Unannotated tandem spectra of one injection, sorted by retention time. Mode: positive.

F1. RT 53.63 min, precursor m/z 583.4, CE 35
221.3:18 247.3:6 251.3:6 301.0:6 313.0:6 315.2:6 357.0:7 375.2:16 403.4:13 491.4:45 509.4:12 527.3:7 547.5:13 565.3:100

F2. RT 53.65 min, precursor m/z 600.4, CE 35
221.2:37 222.2:17 247.4:7 299.2:8 365.3:8 378.3:10 392.4:10 442.4:8 490.3:8 507.3:40 508.3:100 564.3:11 581.4:18 582.5:87

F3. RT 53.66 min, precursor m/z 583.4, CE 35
197.3:7 207.2:6 209.3:8 221.3:15 283.3:6 357.2:8 375.4:17 403.4:13 425.4:7 491.3:44 509.3:9 527.3:9 547.3:14 565.3:100

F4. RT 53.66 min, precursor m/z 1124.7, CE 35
995.6:8 1038.7:4 1065.8:41 1066.6:100 1105.7:8 1106.6:26

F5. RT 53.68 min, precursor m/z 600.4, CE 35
181.2:8 209.2:10 221.2:28 222.3:21 286.3:10 365.3:9 392.4:12 420.4:10 507.2:25 508.4:100 544.2:9 564.3:10 581.7:9 582.5:63

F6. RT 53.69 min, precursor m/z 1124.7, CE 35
995.5:7 1065.8:40 1066.6:100 1096.7:4 1105.8:7 1106.7:28

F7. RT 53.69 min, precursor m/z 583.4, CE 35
203.2:6 221.2:13 265.3:6 305.3:6 357.2:7 375.4:14 379.2:7 385.4:5 403.3:11 425.4:9 491.4:34 527.3:6 547.4:9 565.3:100

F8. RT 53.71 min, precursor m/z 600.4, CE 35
221.2:48 222.2:28 273.3:10 366.3:12 391.3:17 392.4:14 420.4:10 432.4:10 507.3:37 508.3:100 544.3:15 564.3:18 581.5:22 582.4:79

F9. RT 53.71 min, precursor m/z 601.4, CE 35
221.2:33 222.2:16 223.2:11 287.3:10 366.1:11 392.2:11 393.3:16 421.4:12 507.4:11 508.3:33 509.4:71 565.3:15 582.5:16 583.4:100

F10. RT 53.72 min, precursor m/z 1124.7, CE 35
995.6:7 1066.6:100 1106.6:25

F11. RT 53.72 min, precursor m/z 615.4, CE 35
221.2:13 261.3:9 285.2:7 286.2:14 287.3:10 311.2:10 377.4:9 389.3:8 407.3:7 429.3:14 441.3:9 523.3:65 557.4:15 597.3:100

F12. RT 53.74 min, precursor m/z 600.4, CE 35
221.2:52 222.3:27 365.3:13 391.2:13 392.2:13 419.4:20 420.2:22 431.4:17 507.3:47 508.3:95 544.3:16 564.5:13 581.4:36 582.4:100

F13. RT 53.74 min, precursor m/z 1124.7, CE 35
995.6:8 1038.7:5 1065.8:28 1066.6:100 1096.6:4 1105.8:5 1106.6:24

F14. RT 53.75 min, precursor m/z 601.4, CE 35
221.2:30 222.2:20 378.4:9 392.2:13 393.3:11 420.3:10 421.5:11 432.3:12 508.4:19 509.4:66 545.4:12 565.3:15 582.4:20 583.4:100

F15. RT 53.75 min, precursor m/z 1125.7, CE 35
996.6:6 1066.5:14 1067.6:100 1097.6:4 1107.6:29

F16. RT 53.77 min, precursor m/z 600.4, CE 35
221.2:62 222.3:36 378.3:20 391.2:22 392.3:19 420.4:25 432.3:15 507.4:23 508.4:100 542.3:14 544.4:21 564.3:20 581.7:27 582.4:90

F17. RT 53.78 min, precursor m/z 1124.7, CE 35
995.6:9 1066.0:23 1066.6:100 1096.6:5 1106.5:31

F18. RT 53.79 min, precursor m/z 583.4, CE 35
207.2:7 221.1:11 223.3:4 361.2:5 375.4:13 403.3:6 485.3:4 491.3:20 503.3:6 509.3:7 527.3:5 547.5:13 565.3:100

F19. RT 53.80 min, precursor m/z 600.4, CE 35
221.2:49 222.2:27 223.2:14 388.3:15 391.2:15 392.3:22 419.2:17 432.2:24 507.4:41 508.4:62 544.3:15 564.3:15 581.4:29 582.4:100

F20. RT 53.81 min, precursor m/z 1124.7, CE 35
995.6:7 1038.6:4 1065.8:35 1066.6:100 1096.7:4 1106.0:11 1106.7:22

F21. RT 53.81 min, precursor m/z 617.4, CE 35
207.2:8 221.2:7 286.2:7 287.0:7 313.3:7 315.4:7 377.6:6 382.1:6 391.1:18 409.1:6 524.4:8 525.5:7 581.3:10 599.4:100

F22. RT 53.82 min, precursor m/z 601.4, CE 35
209.3:10 221.1:44 222.2:28 223.1:15 300.2:16 366.3:10 375.2:10 393.4:17 421.5:11 508.4:30 509.4:47 543.3:12 582.2:13 583.3:100

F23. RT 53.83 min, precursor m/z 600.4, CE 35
209.3:18 221.2:69 222.2:20 391.1:30 392.3:16 419.4:25 420.5:19 432.4:24 507.3:30 508.3:80 544.4:19 564.4:20 581.3:40 582.3:100

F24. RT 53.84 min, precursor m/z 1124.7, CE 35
995.5:6 1066.5:100 1106.7:23

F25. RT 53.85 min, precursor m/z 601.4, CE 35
209.2:10 221.2:33 222.3:26 261.3:8 300.2:13 375.2:14 392.2:14 393.3:19 421.3:8 508.2:11 509.3:35 565.4:11 582.7:12 583.4:100

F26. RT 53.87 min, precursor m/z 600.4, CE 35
209.2:19 221.2:51 222.2:19 247.2:16 377.2:26 391.3:21 419.3:24 420.4:19 507.3:49 508.3:52 542.4:17 564.4:23 581.4:77 582.3:100

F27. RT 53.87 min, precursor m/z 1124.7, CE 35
995.6:7 1065.7:25 1066.6:100 1096.6:4 1105.9:6 1106.6:25

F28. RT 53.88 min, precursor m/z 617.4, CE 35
221.2:21 233.2:15 265.2:10 286.2:12 366.7:9 391.4:11 431.5:11 524.7:11 525.4:37 537.0:9 575.3:12 581.6:11 598.8:30 599.4:100

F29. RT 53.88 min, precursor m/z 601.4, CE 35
203.1:9 209.2:9 221.2:23 222.2:15 223.3:12 237.4:10 247.4:9 300.3:9 433.4:10 508.6:19 509.4:32 543.2:11 565.4:13 583.4:100

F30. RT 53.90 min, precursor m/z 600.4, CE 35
221.3:48 222.2:28 365.3:19 391.0:18 392.4:22 419.2:18 420.4:16 432.3:26 507.4:31 508.4:100 544.4:19 564.4:24 581.8:47 582.5:86

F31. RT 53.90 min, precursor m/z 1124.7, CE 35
995.7:6 1038.5:4 1066.0:17 1066.6:100 1096.7:5 1106.7:26

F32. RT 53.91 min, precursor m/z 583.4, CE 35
221.2:14 357.3:6 375.4:9 403.2:14 491.4:11 509.4:5 547.4:11 565.3:100

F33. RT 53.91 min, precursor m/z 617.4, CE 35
209.4:8 221.1:14 233.1:10 234.2:8 240.4:7 286.4:12 289.5:7 312.9:10 349.1:12 377.1:15 391.2:11 525.4:14 581.4:25 599.3:100

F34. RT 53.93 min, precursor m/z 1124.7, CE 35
995.6:7 1066.5:100 1106.6:24

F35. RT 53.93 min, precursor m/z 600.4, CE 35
221.2:43 222.3:24 365.2:16 378.4:18 392.4:18 419.6:16 420.5:15 432.3:21 507.5:20 508.5:55 542.4:18 564.4:17 581.4:49 582.3:100

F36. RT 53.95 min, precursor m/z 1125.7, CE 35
996.7:7 1066.8:13 1067.6:100 1097.6:4 1107.6:25

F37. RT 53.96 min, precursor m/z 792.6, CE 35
335.4:9 434.7:10 470.5:7 517.5:11 557.5:9 585.3:12 589.9:10 595.4:16 613.5:100 732.5:10 757.4:21 772.7:15 773.9:12 774.9:17

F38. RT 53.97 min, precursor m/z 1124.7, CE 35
995.6:7 1038.5:4 1066.5:100 1096.6:4 1106.7:24

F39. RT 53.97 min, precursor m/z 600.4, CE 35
221.3:32 222.3:15 233.3:14 247.2:15 365.0:16 378.1:15 391.3:13 392.3:16 420.3:19 507.3:14 508.4:65 564.4:26 581.4:14 582.5:100

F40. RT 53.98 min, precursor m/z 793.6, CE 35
267.9:7 271.5:7 320.5:9 463.5:7 464.4:6 504.5:9 585.5:7 586.6:11 596.5:9 613.5:36 614.5:100 753.1:12 758.0:10 775.9:11

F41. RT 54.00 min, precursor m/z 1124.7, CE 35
995.5:7 1066.5:100 1106.7:21

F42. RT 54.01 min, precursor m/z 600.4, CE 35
221.2:43 222.2:20 299.2:13 378.2:16 391.4:15 392.3:17 419.3:14 420.3:22 506.3:15 507.4:22 508.4:77 544.3:13 581.7:14 582.4:100

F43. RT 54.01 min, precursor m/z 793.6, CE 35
335.4:9 542.7:5 596.3:17 612.1:9 613.9:19 614.6:100 652.3:6 680.4:9 720.6:11 733.5:9 758.3:14 763.6:10 774.7:20 789.4:6

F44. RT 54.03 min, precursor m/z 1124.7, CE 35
995.6:6 1066.5:100 1106.5:23

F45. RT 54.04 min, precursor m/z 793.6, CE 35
355.4:11 381.0:5 423.3:4 478.2:5 505.5:7 530.6:6 539.3:9 554.1:7 596.5:8 613.6:20 614.4:100 704.9:16 758.3:10 774.6:14

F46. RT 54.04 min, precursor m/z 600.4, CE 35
211.4:10 221.3:49 222.1:19 247.2:12 299.3:13 374.4:11 392.3:20 420.3:12 432.1:19 507.4:24 508.3:91 544.3:19 581.3:11 582.3:100

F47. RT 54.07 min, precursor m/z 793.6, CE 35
333.2:6 383.8:4 417.6:5 512.3:5 544.5:9 571.2:5 595.5:8 596.3:6 613.6:61 614.5:100 617.2:5 758.1:15 774.6:10 776.0:28

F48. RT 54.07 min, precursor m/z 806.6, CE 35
261.3:4 317.3:4 333.3:4 335.3:43 337.3:13 503.3:6 521.3:11 539.5:5 548.1:7 595.4:34 613.4:100

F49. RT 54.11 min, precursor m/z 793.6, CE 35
333.2:8 334.3:4 335.4:4 336.2:7 337.4:8 530.2:5 559.5:7 596.5:19 600.3:6 610.0:4 612.8:10 613.5:8 614.4:100 704.4:5

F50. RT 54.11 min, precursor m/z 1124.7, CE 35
995.6:9 1038.6:5 1065.9:19 1066.6:100 1106.6:30

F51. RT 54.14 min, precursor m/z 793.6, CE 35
334.0:11 336.3:11 420.5:5 479.4:8 504.6:5 518.5:7 522.7:7 578.8:9 596.4:16 613.3:26 614.5:100 758.5:9 774.5:12 776.3:10

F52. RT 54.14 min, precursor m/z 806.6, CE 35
261.4:4 333.3:6 335.2:34 337.3:10 503.3:4 521.5:13 539.5:4 595.4:31 613.4:100

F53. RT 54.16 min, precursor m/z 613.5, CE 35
333.3:7 335.3:12 337.3:7 448.3:19 489.5:7 503.3:25 517.4:10 521.4:49 529.4:10 539.5:24 543.3:7 557.5:10 577.4:9 595.5:100

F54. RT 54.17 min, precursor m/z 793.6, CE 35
335.4:5 342.3:5 503.3:6 596.7:11 613.2:19 614.6:100 740.6:8 758.4:15 774.5:9 775.9:5

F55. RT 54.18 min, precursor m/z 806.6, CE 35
333.2:7 335.3:38 337.3:9 503.4:8 521.4:13 539.5:5 548.0:7 595.4:32 613.5:100

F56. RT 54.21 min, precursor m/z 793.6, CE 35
335.2:6 338.3:10 451.0:9 466.1:11 470.3:9 498.3:6 518.3:6 586.6:10 596.2:10 613.4:19 614.4:100 656.5:6 758.0:11 758.6:11

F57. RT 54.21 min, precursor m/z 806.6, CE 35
317.3:5 333.3:6 335.3:39 337.3:11 521.5:9 539.5:5 595.3:36 613.4:100

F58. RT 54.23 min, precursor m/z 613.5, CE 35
335.4:11 337.3:15 447.3:7 448.3:11 489.4:11 503.3:22 515.5:6 521.4:52 529.5:9 539.5:35 543.3:11 557.4:9 577.5:10 595.4:100

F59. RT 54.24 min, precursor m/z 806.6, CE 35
333.3:6 335.2:38 337.3:9 503.4:8 521.5:10 539.4:4 548.2:5 595.4:36 613.5:100

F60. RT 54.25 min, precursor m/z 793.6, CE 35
355.5:9 396.0:4 411.9:5 439.5:5 490.5:8 557.8:10 596.4:20 613.4:25 614.5:100 732.8:5 734.0:7 758.5:11 773.5:5 774.7:14

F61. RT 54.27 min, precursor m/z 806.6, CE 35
261.4:4 333.4:8 335.3:40 337.2:9 503.3:5 521.5:9 539.4:4 543.3:4 595.4:32 613.4:100

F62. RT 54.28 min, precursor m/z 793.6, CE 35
373.4:5 473.5:6 490.0:5 525.5:4 562.4:5 596.4:10 613.3:15 614.5:100 757.7:4 774.3:6 779.1:6

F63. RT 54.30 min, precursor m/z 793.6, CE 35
326.4:5 411.4:4 522.4:5 544.2:12 596.6:8 613.5:9 614.5:100 758.5:13

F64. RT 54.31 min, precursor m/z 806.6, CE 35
333.3:6 335.3:39 337.3:12 503.3:5 521.5:14 529.3:5 539.4:4 543.3:4 595.5:32 613.4:100

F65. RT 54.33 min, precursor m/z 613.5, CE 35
333.4:5 335.3:12 337.2:10 448.2:11 475.3:6 489.3:10 503.4:19 517.4:8 521.4:47 539.5:29 543.2:6 557.5:7 577.4:6 595.4:100

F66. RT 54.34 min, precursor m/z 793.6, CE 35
338.6:5 412.5:5 497.1:6 540.4:5 558.3:6 595.7:4 596.6:9 613.4:36 614.4:100 663.8:9 758.3:9 775.3:5

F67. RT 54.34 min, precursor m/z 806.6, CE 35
259.3:5 261.4:4 333.2:9 335.2:42 337.3:9 489.3:5 503.3:8 521.4:12 539.5:6 548.0:5 595.3:35 613.4:100

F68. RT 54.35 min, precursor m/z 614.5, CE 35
335.3:8 338.3:8 434.4:6 490.3:8 503.3:10 504.3:21 521.5:13 522.4:45 530.4:8 540.3:32 558.5:7 578.6:7 595.6:20 596.5:100

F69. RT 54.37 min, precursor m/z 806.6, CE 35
259.3:4 261.3:5 333.3:8 335.3:40 337.3:13 503.4:6 521.5:11 539.4:4 548.1:6 595.4:35 613.4:100

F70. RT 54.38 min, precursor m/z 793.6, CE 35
504.5:6 505.9:7 532.8:4 595.6:15 596.4:11 614.5:100 683.7:5 758.4:9

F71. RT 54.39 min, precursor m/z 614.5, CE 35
337.3:9 449.3:10 490.3:10 504.5:19 518.3:7 521.5:16 522.4:47 530.4:9 539.3:8 540.5:31 558.5:9 578.6:8 595.5:19 596.4:100

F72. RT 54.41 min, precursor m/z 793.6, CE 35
313.1:6 334.6:8 335.2:10 384.4:6 446.7:8 470.4:5 515.0:5 596.1:5 613.4:15 614.5:100 649.1:6 733.7:7 734.7:8 758.2:8

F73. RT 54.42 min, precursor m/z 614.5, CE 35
336.4:9 448.2:13 449.3:9 490.3:8 504.4:20 521.7:11 522.5:45 530.3:8 540.5:23 544.3:11 558.5:12 578.5:7 595.7:8 596.4:100

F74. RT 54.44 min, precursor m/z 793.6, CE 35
335.7:12 336.5:8 337.4:7 342.4:6 421.7:9 453.6:5 525.3:5 595.4:13 596.4:7 613.4:32 614.5:100 725.5:5 758.4:16 774.7:5

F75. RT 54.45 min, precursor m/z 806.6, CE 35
261.3:4 333.3:8 335.3:37 337.3:10 503.4:6 521.4:9 539.5:5 548.0:6 595.4:31 613.4:100

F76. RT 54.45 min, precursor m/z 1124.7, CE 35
995.6:7 1038.5:5 1065.9:14 1066.6:100 1106.6:29

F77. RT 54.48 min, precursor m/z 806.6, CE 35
333.3:6 335.3:34 337.3:9 503.5:6 521.5:8 539.5:4 548.2:4 595.4:28 613.4:100

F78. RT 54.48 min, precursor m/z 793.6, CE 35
269.3:7 335.4:5 352.4:5 354.2:5 486.1:5 490.6:5 540.6:5 541.5:5 596.1:7 613.5:59 614.5:100 649.9:5 740.5:6 758.0:6

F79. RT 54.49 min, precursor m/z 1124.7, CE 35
995.6:10 1038.6:5 1066.0:42 1066.6:100 1096.7:6 1106.0:5 1106.6:31

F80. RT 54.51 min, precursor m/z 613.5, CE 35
335.4:12 337.3:8 448.1:32 449.4:7 475.4:7 489.4:13 503.4:27 517.5:8 521.3:55 529.3:12 539.4:32 557.4:10 577.4:11 595.5:100

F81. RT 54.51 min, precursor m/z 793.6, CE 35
311.4:10 333.2:8 335.3:12 423.7:6 509.3:6 544.3:10 584.5:16 595.4:8 596.6:16 613.4:36 614.4:100 671.5:6 758.4:12 773.2:6

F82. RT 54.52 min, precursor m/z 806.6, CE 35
317.3:4 333.3:9 335.3:31 337.3:13 503.5:7 521.5:10 539.4:4 548.0:7 595.5:36 613.4:100

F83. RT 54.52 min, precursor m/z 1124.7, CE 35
995.7:6 1038.6:5 1066.6:100 1096.7:4 1106.6:28

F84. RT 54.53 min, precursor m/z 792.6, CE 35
334.9:5 389.4:5 433.7:6 453.4:4 477.1:7 577.5:4 595.4:15 613.4:100 757.1:14 775.1:5

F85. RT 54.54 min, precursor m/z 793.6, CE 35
471.7:12 505.3:5 516.9:7 532.4:5 586.3:7 596.3:16 613.4:19 614.5:100 714.6:7 758.3:8

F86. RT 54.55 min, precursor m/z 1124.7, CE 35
995.7:7 1066.0:16 1066.6:100 1106.6:31

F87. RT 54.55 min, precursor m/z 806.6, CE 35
261.2:5 333.2:7 335.4:38 337.3:12 503.5:5 521.5:8 539.3:6 548.1:8 595.5:32 613.4:100

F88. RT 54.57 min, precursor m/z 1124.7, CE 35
995.5:9 1038.6:5 1066.0:18 1066.6:100 1096.6:5 1106.6:31

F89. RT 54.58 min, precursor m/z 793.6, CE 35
297.0:6 373.1:7 387.1:7 430.5:10 472.0:7 522.1:7 540.3:6 595.7:9 596.6:13 613.5:46 614.5:100 747.0:14 758.0:29 758.7:8

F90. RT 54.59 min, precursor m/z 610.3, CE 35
195.1:14 236.2:7 365.2:7 366.2:12 368.2:7 369.2:7 397.2:51 398.2:83 436.2:9 437.2:9 448.2:54 449.2:100 578.3:32 592.3:6

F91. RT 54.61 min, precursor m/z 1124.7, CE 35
995.7:6 1065.9:16 1066.6:100 1106.6:28
